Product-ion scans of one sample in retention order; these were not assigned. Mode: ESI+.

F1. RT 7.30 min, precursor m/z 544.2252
[409.178, 1000],[502.176, 892],[544.223, 284]

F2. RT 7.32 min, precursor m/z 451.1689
[395.104, 1000],[331.133, 860],[387.196, 585]
[433.157, 499],[244.999, 494],[451.166, 473]
[377.094, 420],[199.038, 390],[165.032, 181]
[181.028, 106],[339.041, 97],[175.017, 80]
[369.187, 66],[231.080, 60],[117.010, 58]
[321.030, 55],[394.119, 55],[313.120, 47]

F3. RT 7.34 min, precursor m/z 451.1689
[395.068, 1000],[433.140, 708],[387.177, 467]
[244.940, 269],[419.170, 72],[394.122, 67]
[396.074, 63],[434.079, 57],[198.980, 46]
[388.047, 42]

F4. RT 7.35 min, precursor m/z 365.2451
[318.243, 1000],[239.138, 360],[334.238, 257]
[365.243, 183],[250.143, 98],[165.114, 76]
[221.128, 60]

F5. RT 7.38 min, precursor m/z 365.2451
[334.226, 1000],[318.237, 951],[239.078, 413]
[347.297, 63]

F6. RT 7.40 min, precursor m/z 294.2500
[277.218, 1000],[259.207, 141],[241.197, 68]
[231.212, 66],[147.118, 62],[249.223, 49]

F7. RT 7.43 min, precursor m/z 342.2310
[342.227, 1000],[243.935, 571],[178.922, 525]
[285.302, 518],[153.038, 487]

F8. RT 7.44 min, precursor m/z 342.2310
[325.223, 1000],[324.268, 766],[297.120, 714]
[241.079, 318],[286.176, 193],[292.784, 160]
[229.006, 115],[312.281, 108],[269.248, 106]
[270.277, 103],[265.185, 99],[165.909, 98]
[298.109, 79],[310.227, 67],[208.083, 65]
[326.110, 57],[282.196, 56],[226.270, 55]
[142.998, 54],[219.043, 51],[225.197, 50]
[259.301, 46],[281.030, 42],[209.084, 42]
[288.196, 41],[326.943, 41]

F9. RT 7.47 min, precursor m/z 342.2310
[325.241, 1000],[324.318, 477],[241.089, 216]
[297.156, 211],[310.367, 109],[239.126, 108]
[279.844, 103],[270.270, 92],[282.140, 85]
[268.156, 83],[313.014, 82],[296.293, 75]
[298.271, 74],[269.256, 74],[231.103, 72]
[333.051, 70],[314.196, 63],[307.138, 60]

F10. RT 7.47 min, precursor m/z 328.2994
[98.985, 1000],[200.143, 118],[312.191, 118]
[248.147, 114],[237.016, 112]

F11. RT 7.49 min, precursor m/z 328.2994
[252.961, 1000],[250.977, 561],[251.964, 364]
[311.178, 231],[283.218, 228],[310.151, 178]
[174.954, 154],[265.113, 69],[239.130, 68]
[176.923, 61],[296.221, 54],[268.197, 42]
[282.168, 42]

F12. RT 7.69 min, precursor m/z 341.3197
[267.100, 1000],[323.219, 631],[285.137, 561]
[197.098, 350],[253.084, 272],[309.308, 249]
[295.207, 213],[278.306, 132],[324.142, 110]
[269.219, 100],[241.178, 80],[181.181, 60]
[325.054, 58],[281.267, 52],[313.354, 46]
[189.096, 45],[308.384, 43],[227.021, 42]

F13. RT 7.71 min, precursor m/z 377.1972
[345.158, 1000],[359.154, 806],[321.019, 114]
[360.079, 81],[301.243, 52]

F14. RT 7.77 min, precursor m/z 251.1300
[219.150, 1000],[233.238, 490],[177.016, 271]
[175.056, 160],[205.178, 119],[195.168, 107]
[215.163, 99],[191.212, 82],[193.209, 71]
[223.124, 70],[209.204, 57],[117.119, 50]
[151.198, 50],[149.071, 48]

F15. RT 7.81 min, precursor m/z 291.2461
[273.189, 1000],[274.241, 419],[259.127, 253]
[263.213, 146],[203.158, 138],[221.194, 133]
[255.220, 112],[193.192, 107],[231.260, 101]
[207.197, 94],[235.181, 91],[245.290, 86]
[249.215, 67],[217.165, 58],[189.108, 56]
[179.159, 49],[246.122, 43],[228.272, 40]

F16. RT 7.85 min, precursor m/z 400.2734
[214.182, 1000],[214.060, 792],[213.056, 779]
[339.303, 388],[221.119, 256],[170.155, 256]
[218.011, 182],[317.300, 116],[397.954, 107]
[127.115, 102],[164.941, 101],[291.922, 98]
[156.077, 97],[93.953, 94],[209.954, 91]
[91.861, 81]

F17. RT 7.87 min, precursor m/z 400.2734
[323.214, 1000],[368.195, 864],[382.205, 733]
[300.222, 394],[299.231, 320],[355.304, 309]
[214.138, 188],[337.271, 177],[383.181, 172]
[391.208, 133],[339.271, 125],[365.210, 87]
[310.281, 83],[373.220, 81],[127.037, 81]
[341.138, 79],[255.193, 62],[354.270, 62]
[295.252, 62],[384.206, 61],[221.230, 58]
[358.312, 53],[200.096, 53],[304.105, 52]
[344.354, 50],[297.203, 49],[294.259, 49]
[249.157, 48],[340.199, 44],[267.184, 44]
[284.137, 42]

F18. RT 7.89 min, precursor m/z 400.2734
[323.188, 1000],[368.355, 599],[382.303, 565]
[339.367, 454],[300.216, 445],[267.151, 303]
[214.181, 281],[383.311, 234],[337.277, 221]
[299.187, 168],[281.132, 146],[199.133, 143]
[365.285, 130],[369.042, 121],[286.281, 114]
[384.027, 114],[340.328, 112],[211.078, 109]
[311.318, 101],[312.161, 92],[301.065, 91]
[342.153, 79],[212.953, 76],[384.770, 74]
[243.211, 72],[292.144, 70],[237.758, 68]
[214.812, 67],[255.170, 66],[356.223, 59]
[235.197, 58],[266.240, 50],[325.292, 49]
[309.204, 48],[208.261, 47],[206.205, 46]

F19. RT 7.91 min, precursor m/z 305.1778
[287.151, 1000],[151.105, 554],[249.199, 442]
[288.317, 315],[245.206, 280],[269.245, 251]
[273.080, 238],[277.224, 222],[247.085, 164]
[259.198, 156],[255.173, 108],[233.228, 104]
[163.147, 101],[243.252, 98],[155.102, 87]
[289.176, 81],[190.209, 69],[199.047, 64]
[263.143, 63],[217.043, 61],[137.109, 53]
[141.129, 49],[261.187, 46],[207.104, 43]
[161.132, 42],[170.060, 40]

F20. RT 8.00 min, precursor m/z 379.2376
[344.185, 1000],[361.166, 891],[362.208, 851]
[306.061, 754],[219.211, 620],[347.240, 468]
[163.144, 224],[343.219, 157],[319.273, 148]
[334.245, 137],[348.217, 105],[241.222, 92]
[323.149, 84],[220.023, 77],[370.343, 66]
[195.207, 65],[335.348, 63],[290.223, 52]
[332.343, 51],[298.162, 51],[363.329, 47]
[223.089, 43],[248.267, 43],[311.268, 41]

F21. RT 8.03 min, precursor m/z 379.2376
[344.308, 1000],[361.348, 937],[306.147, 806]
[362.184, 773],[219.133, 763],[163.161, 256]
[347.214, 236],[305.326, 159],[352.180, 151]
[333.244, 150],[363.150, 136],[323.127, 113]
[371.028, 111],[319.297, 110],[321.235, 74]
[307.154, 73],[285.149, 72],[337.346, 70]
[360.185, 60],[345.329, 55],[277.195, 55]
[317.122, 55],[211.113, 51],[334.127, 50]
[338.268, 50],[315.230, 49],[291.278, 48]
[183.031, 47],[374.279, 47],[350.159, 44]
[292.227, 42],[303.268, 42],[247.281, 40]

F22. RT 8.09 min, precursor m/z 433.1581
[377.081, 1000],[320.953, 545],[279.055, 295]
[222.990, 130],[322.900, 128],[388.283, 120]
[244.966, 110],[215.103, 97],[335.198, 73]
[415.174, 48],[416.220, 42]

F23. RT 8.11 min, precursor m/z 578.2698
[560.347, 1000],[522.266, 224],[520.279, 149]
[369.233, 109],[561.358, 106],[128.117, 80]

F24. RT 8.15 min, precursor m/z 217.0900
[199.103, 1000],[189.127, 535],[185.122, 402]
[147.140, 367],[175.107, 282],[173.079, 271]
[115.147, 203],[158.048, 200],[132.961, 196]
[121.145, 182],[214.204, 176],[157.127, 152]
[200.159, 140],[129.018, 138],[135.117, 130]
[161.211, 120],[105.105, 118],[176.057, 111]
[148.923, 107],[212.032, 83],[91.035, 68]
[151.129, 53],[160.089, 53],[116.024, 44]

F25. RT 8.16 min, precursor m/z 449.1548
[417.111, 1000],[337.026, 871],[330.102, 817]
[389.116, 696],[393.087, 662],[361.121, 479]
[329.094, 377],[362.128, 377],[357.089, 347]
[260.994, 301],[358.096, 268],[359.105, 267]
[346.098, 209],[418.116, 191],[373.121, 151]
[385.084, 147],[390.120, 108],[347.104, 95]
[331.106, 94],[147.117, 81],[392.107, 79]
[345.124, 64],[375.102, 52],[135.022, 48]
[319.110, 44]

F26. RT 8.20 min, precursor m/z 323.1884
[305.209, 1000],[291.130, 350],[267.146, 240]
[278.195, 139],[306.246, 117],[251.105, 93]
[261.292, 90],[249.182, 78],[295.224, 74]
[235.137, 62],[221.121, 60],[287.239, 53]
[277.220, 53],[225.167, 49],[293.336, 45]
[209.074, 44],[263.221, 42]

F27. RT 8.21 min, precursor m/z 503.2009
[447.137, 1000],[503.200, 778],[315.042, 167]
[391.074, 49],[369.186, 41]

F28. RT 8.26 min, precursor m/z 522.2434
[522.242, 1000],[451.168, 122],[303.169, 107]
[480.194, 49],[395.105, 28],[219.177, 23]
[304.172, 19],[387.197, 15],[433.159, 13]
[134.119, 12],[170.058, 10],[220.180, 6]

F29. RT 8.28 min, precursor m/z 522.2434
[480.207, 1000],[303.250, 431],[505.100, 211]
[503.990, 170],[493.194, 148],[490.339, 88]
[369.206, 62],[480.911, 54],[304.178, 54]
[459.055, 53],[451.228, 53],[478.806, 53]
[477.378, 43],[466.138, 41]

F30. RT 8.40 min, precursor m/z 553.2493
[495.222, 1000],[535.201, 136],[521.020, 105]
[544.044, 45]

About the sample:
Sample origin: Mus musculus
Instrument: LTQ Orbitrap Velos
Preparation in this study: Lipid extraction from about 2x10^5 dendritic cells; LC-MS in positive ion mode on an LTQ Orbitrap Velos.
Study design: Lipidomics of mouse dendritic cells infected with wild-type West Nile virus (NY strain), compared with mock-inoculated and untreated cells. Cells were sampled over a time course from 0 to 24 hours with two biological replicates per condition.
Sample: method: lipidomics, positive mode, LTQ Orbitrap Velos; time: 8 h; treatment: West Nile virus wild type (WNV-NY); material: dendritic cells
Data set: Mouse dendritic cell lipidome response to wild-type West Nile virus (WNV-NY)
